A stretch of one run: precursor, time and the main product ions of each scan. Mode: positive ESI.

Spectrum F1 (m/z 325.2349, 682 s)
325.237 = 100
100.074 = 30
105.069 = 29
135.117 = 28
109.100 = 27
212.212 = 27
97.098 = 22
95.083 = 21
247.243 = 21
211.209 = 19
323.719 = 19
131.084 = 19
120.956 = 18
175.021 = 17

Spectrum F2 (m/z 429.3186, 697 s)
309.278 = 100
429.317 = 45
310.282 = 28
129.102 = 8
158.963 = 6
226.950 = 6
95.083 = 6
311.285 = 4
121.099 = 3
149.024 = 3
365.994 = 3
427.277 = 3
184.888 = 3
159.090 = 3

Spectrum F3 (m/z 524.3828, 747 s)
359.244 = 100
360.243 = 51
359.746 = 47
240.130 = 26
133.085 = 21
479.250 = 20
313.274 = 19
239.236 = 18
358.246 = 17
241.129 = 16
177.112 = 15
327.202 = 12
360.741 = 11
521.732 = 10

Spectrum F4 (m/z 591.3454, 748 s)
557.359 = 100
314.214 = 79
591.346 = 72
158.081 = 70
342.210 = 56
304.138 = 41
558.360 = 39
318.153 = 35
589.430 = 33
573.340 = 31
319.164 = 19
232.134 = 19
310.142 = 19
407.213 = 17

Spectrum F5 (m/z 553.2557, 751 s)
553.256 = 100
119.084 = 40
120.088 = 21
158.965 = 6
133.063 = 6
129.101 = 6
419.184 = 4
263.130 = 3
398.204 = 3
264.130 = 3
226.952 = 3
533.280 = 3
308.128 = 3
109.100 = 2

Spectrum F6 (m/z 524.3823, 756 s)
359.244 = 100
239.237 = 55
313.272 = 49
359.746 = 41
360.242 = 40
479.252 = 22
405.214 = 22
360.744 = 19
358.247 = 18
240.129 = 16
461.243 = 12
314.276 = 12
327.202 = 12
95.085 = 11

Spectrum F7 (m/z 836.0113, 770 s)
211.107 = 100
310.176 = 94
381.212 = 93
140.070 = 48
282.180 = 45
494.296 = 33
565.333 = 32
382.217 = 26
311.178 = 17
678.419 = 13
212.110 = 13
566.336 = 11
183.113 = 9
777.482 = 9

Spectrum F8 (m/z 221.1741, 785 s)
96.936 = 100
141.933 = 55
132.958 = 43
97.943 = 38
155.975 = 38
131.085 = 38
116.973 = 36
112.951 = 34
95.082 = 33
165.050 = 32
121.062 = 28
137.963 = 24
103.053 = 23
121.097 = 21

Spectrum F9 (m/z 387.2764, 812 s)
241.023 = 100
95.085 = 91
208.995 = 73
341.305 = 72
123.113 = 63
243.018 = 58
341.197 = 56
149.021 = 54
150.988 = 53
174.989 = 43
149.980 = 42
120.956 = 41
133.083 = 37
233.008 = 37

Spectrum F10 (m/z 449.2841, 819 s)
381.298 = 100
382.299 = 12
239.150 = 12
133.083 = 10
270.146 = 8
403.277 = 7
201.991 = 7
383.299 = 7
149.024 = 6
228.144 = 6
182.975 = 6
214.249 = 6
117.054 = 5
315.227 = 5

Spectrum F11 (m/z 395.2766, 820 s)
395.277 = 100
283.149 = 60
195.122 = 43
133.084 = 38
393.216 = 23
378.796 = 19
121.097 = 18
133.063 = 16
292.144 = 15
378.290 = 13
149.022 = 13
179.178 = 12
151.100 = 11
240.194 = 11

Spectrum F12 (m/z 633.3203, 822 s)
633.322 = 100
119.084 = 43
120.088 = 20
580.314 = 5
134.067 = 4
226.954 = 4
612.342 = 4
133.064 = 2
613.340 = 2
631.467 = 2
264.130 = 2
129.053 = 2
601.290 = 2
283.259 = 2

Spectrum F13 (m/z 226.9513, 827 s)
96.935 = 100
141.934 = 35
137.963 = 24
95.084 = 19
114.947 = 15
145.091 = 15
138.963 = 14
130.066 = 14
132.956 = 13
224.235 = 12
116.973 = 12
124.946 = 11
97.087 = 10
158.099 = 10

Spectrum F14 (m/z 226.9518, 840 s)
96.936 = 100
224.238 = 69
117.059 = 40
141.934 = 40
137.964 = 38
132.043 = 32
202.901 = 30
101.962 = 28
114.947 = 28
95.974 = 26
112.931 = 25
112.954 = 24
133.965 = 23
138.971 = 23

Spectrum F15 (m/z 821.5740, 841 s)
141.112 = 100
119.084 = 54
112.085 = 37
681.471 = 17
722.497 = 15
723.501 = 8
142.115 = 7
682.475 = 7
98.069 = 6
679.457 = 5
120.087 = 5
146.095 = 3
133.063 = 3
413.326 = 3

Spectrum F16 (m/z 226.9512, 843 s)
96.936 = 100
144.079 = 42
96.079 = 41
224.234 = 34
131.070 = 29
132.958 = 29
126.966 = 29
114.946 = 27
115.947 = 27
110.094 = 26
137.967 = 26
112.088 = 24
124.021 = 24
118.061 = 23

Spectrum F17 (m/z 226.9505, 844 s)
96.936 = 100
137.962 = 67
155.975 = 52
117.056 = 50
114.945 = 49
132.045 = 36
113.939 = 26
224.238 = 25
97.941 = 24
99.967 = 22
159.947 = 22
214.049 = 21
104.048 = 20
225.243 = 18

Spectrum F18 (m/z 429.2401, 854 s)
158.963 = 100
226.951 = 90
311.294 = 17
184.890 = 5
109.102 = 5
215.181 = 4
161.132 = 3
121.099 = 3
148.972 = 3
191.180 = 3
159.967 = 3
151.097 = 3
117.090 = 3
140.069 = 3

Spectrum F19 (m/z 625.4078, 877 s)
119.084 = 100
226.950 = 21
120.087 = 13
607.392 = 11
551.324 = 10
495.264 = 10
129.986 = 8
552.333 = 8
158.965 = 8
496.266 = 7
133.086 = 6
265.964 = 6
608.392 = 6
439.204 = 5

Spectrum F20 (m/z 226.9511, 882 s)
224.238 = 100
97.064 = 30
225.040 = 30
130.063 = 26
109.099 = 22
145.085 = 21
116.971 = 19
117.057 = 18
129.940 = 17
98.089 = 16
96.935 = 16
137.964 = 16
144.077 = 16
118.063 = 15

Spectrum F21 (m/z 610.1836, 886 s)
355.070 = 100
221.084 = 38
356.070 = 33
281.051 = 25
357.068 = 21
239.095 = 19
299.061 = 19
285.010 = 16
266.999 = 14
149.044 = 13
147.065 = 13
400.984 = 13
415.038 = 10
610.185 = 9

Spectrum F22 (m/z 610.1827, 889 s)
355.070 = 100
356.070 = 29
221.084 = 29
281.051 = 22
239.094 = 18
357.067 = 17
149.044 = 17
299.061 = 16
266.999 = 16
147.064 = 12
285.009 = 11
400.984 = 8
608.419 = 7
415.036 = 7

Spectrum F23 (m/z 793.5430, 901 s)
141.112 = 100
112.085 = 32
119.084 = 31
694.466 = 20
133.063 = 9
695.470 = 9
651.425 = 9
142.116 = 7
239.236 = 6
517.351 = 6
98.069 = 5
560.394 = 4
385.294 = 4
519.365 = 3

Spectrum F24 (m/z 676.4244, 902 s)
676.426 = 100
119.084 = 18
120.087 = 11
537.486 = 10
226.952 = 6
265.962 = 6
239.236 = 5
240.240 = 3
521.372 = 3
386.300 = 3
538.489 = 2
387.300 = 2
340.358 = 2
655.445 = 2

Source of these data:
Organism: Xenorhabdus
Acquired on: impact
Preparation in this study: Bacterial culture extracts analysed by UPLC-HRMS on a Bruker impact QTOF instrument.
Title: Xenorhabdus Photorhabdus GoetheUni
Repository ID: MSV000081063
